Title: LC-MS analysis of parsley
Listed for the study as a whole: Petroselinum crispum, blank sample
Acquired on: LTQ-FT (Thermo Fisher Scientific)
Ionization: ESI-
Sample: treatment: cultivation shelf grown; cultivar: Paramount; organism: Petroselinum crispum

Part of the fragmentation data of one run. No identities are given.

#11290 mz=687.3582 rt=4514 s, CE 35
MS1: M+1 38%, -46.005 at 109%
[201.2231, 15]
[211.1413, 27]
[249.1447, 16]
[309.1609, 36]
[366.6973, 11]
[367.3527, 15]
[407.4899, 14]
[441.3730, 14]
[458.1084, 14]
[485.4199, 19]
[525.4374, 30]
[574.9525, 20]
[601.0647, 13]
[602.6854, 37]
[603.6468, 24]
[605.7089, 22]
[607.9213, 14]
[614.3379, 18]
[619.4966, 48]
[626.3986, 22]
[641.2463, 100]
[642.9987, 16]
[643.6855, 24]
[644.4219, 31]
[651.3701, 74]
[666.8256, 19]
[668.1314, 12]
[669.1493, 83]

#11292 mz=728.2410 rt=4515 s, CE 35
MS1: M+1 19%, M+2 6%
[311.1613, 3]
[339.3088, 4]
[340.3687, 5]
[341.2495, 6]
[353.1788, 9]
[371.2212, 8]
[395.2608, 13]
[396.2344, 3]
[409.1859, 4]
[417.2372, 3]
[457.3745, 5]
[489.2949, 6]
[501.1970, 100]
[502.2951, 22]
[503.2556, 4]
[515.2717, 8]
[516.4119, 3]
[519.2644, 15]
[520.4012, 4]
[533.2143, 12]
[534.1309, 4]
[537.2390, 11]
[551.2791, 77]
[552.3730, 20]
[683.2364, 8]
[709.2723, 14]
[710.3690, 4]

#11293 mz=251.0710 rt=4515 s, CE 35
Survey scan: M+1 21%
[96.8936, 10]
[125.1596, 13]
[149.8658, 5]
[179.1050, 8]
[180.1547, 20]
[180.9899, 11]
[183.1003, 21]
[191.1734, 9]
[205.1913, 9]
[207.1485, 100]
[208.0981, 55]
[212.8742, 8]
[222.1427, 21]
[222.9850, 33]
[224.1502, 30]
[233.0267, 37]
[234.8936, 4]

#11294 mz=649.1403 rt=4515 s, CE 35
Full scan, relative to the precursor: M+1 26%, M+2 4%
[292.3667, 11]
[293.1859, 6]
[306.2635, 3]
[313.8250, 9]
[337.3967, 7]
[362.9996, 4]
[463.2179, 3]
[478.6759, 6]
[567.4927, 4]
[573.0980, 5]
[575.2565, 3]
[577.0298, 5]
[579.2384, 4]
[580.9915, 5]
[603.2061, 12]
[605.3397, 100]
[607.6827, 4]
[630.7427, 10]
[631.4628, 29]
[632.3297, 10]

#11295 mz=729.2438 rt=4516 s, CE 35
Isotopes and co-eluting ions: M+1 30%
[309.2636, 5]
[341.2275, 8]
[352.3353, 5]
[353.2673, 5]
[354.2246, 5]
[371.1583, 10]
[372.2560, 8]
[395.3490, 8]
[396.2545, 12]
[489.0406, 7]
[490.3159, 6]
[501.2359, 37]
[502.2162, 100]
[503.3244, 20]
[504.2731, 5]
[516.2060, 5]
[519.3627, 7]
[520.4075, 13]
[534.3144, 10]
[537.1759, 5]
[538.3034, 13]
[551.3846, 33]
[552.2698, 72]
[553.2144, 13]
[644.3361, 6]
[684.2308, 11]
[685.4006, 5]
[710.2544, 15]

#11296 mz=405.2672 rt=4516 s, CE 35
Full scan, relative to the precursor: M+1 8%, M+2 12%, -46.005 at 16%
[341.4105, 31]
[359.2115, 100]
[369.3900, 4]
[387.3330, 11]

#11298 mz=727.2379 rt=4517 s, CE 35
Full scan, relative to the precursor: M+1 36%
[256.1918, 4]
[311.1792, 5]
[341.2267, 10]
[351.2845, 4]
[353.3152, 12]
[371.1633, 10]
[395.1821, 15]
[409.3890, 6]
[457.2339, 6]
[489.4471, 5]
[501.1794, 100]
[503.2158, 5]
[515.3513, 10]
[519.2413, 25]
[533.2117, 15]
[537.3248, 15]
[551.3182, 95]
[683.2230, 13]
[709.2574, 10]

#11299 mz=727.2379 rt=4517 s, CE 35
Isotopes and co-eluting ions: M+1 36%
[256.0446, 6]
[340.3566, 4]
[341.3231, 14]
[342.2627, 7]
[353.1759, 9]
[354.2158, 9]
[371.1254, 7]
[372.3051, 9]
[395.1282, 10]
[396.2472, 20]
[458.2725, 5]
[490.2726, 6]
[501.1940, 55]
[502.2421, 100]
[503.3182, 21]
[504.3984, 5]
[515.3176, 5]
[516.2549, 7]
[519.3210, 8]
[520.2712, 25]
[534.2376, 13]
[538.2496, 18]
[551.2139, 32]
[552.2538, 94]
[553.3684, 24]
[644.2537, 4]
[684.2833, 14]
[710.2338, 28]

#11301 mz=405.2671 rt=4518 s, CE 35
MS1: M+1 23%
[341.3638, 26]
[359.2146, 100]
[387.3118, 19]

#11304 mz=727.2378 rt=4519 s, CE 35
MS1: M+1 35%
[311.2531, 5]
[340.1772, 6]
[341.1923, 8]
[351.1780, 5]
[353.2068, 14]
[354.2231, 13]
[371.3051, 7]
[372.2864, 10]
[395.3466, 10]
[396.1446, 14]
[397.3763, 7]
[490.3076, 6]
[501.2338, 45]
[502.2639, 89]
[503.2827, 23]
[515.1765, 9]
[516.2184, 14]
[519.2408, 12]
[520.2645, 20]
[521.3035, 5]
[534.2170, 8]
[538.4453, 18]
[551.3655, 37]
[552.2795, 100]
[553.3513, 24]
[684.2948, 17]
[685.3268, 6]
[710.3852, 9]

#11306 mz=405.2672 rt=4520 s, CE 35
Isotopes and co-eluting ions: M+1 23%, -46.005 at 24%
[341.3635, 21]
[359.2149, 100]
[361.1326, 5]
[369.4336, 4]
[387.2403, 14]

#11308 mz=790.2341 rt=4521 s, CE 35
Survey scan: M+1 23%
[317.2356, 18]
[395.3485, 18]
[420.9818, 37]
[432.1030, 42]
[458.3337, 100]
[459.1128, 78]
[460.1345, 25]
[476.4500, 24]
[479.2857, 72]
[553.6362, 18]
[599.2388, 20]
[609.5762, 39]
[647.9316, 23]
[691.6417, 27]
[701.4543, 16]
[706.5831, 27]
[713.4505, 20]
[721.4941, 18]
[722.8153, 48]
[727.0671, 89]
[743.6962, 81]
[744.6911, 56]
[745.8270, 18]
[751.5045, 18]
[753.8253, 73]
[759.8523, 62]
[771.5154, 25]
[772.7433, 57]
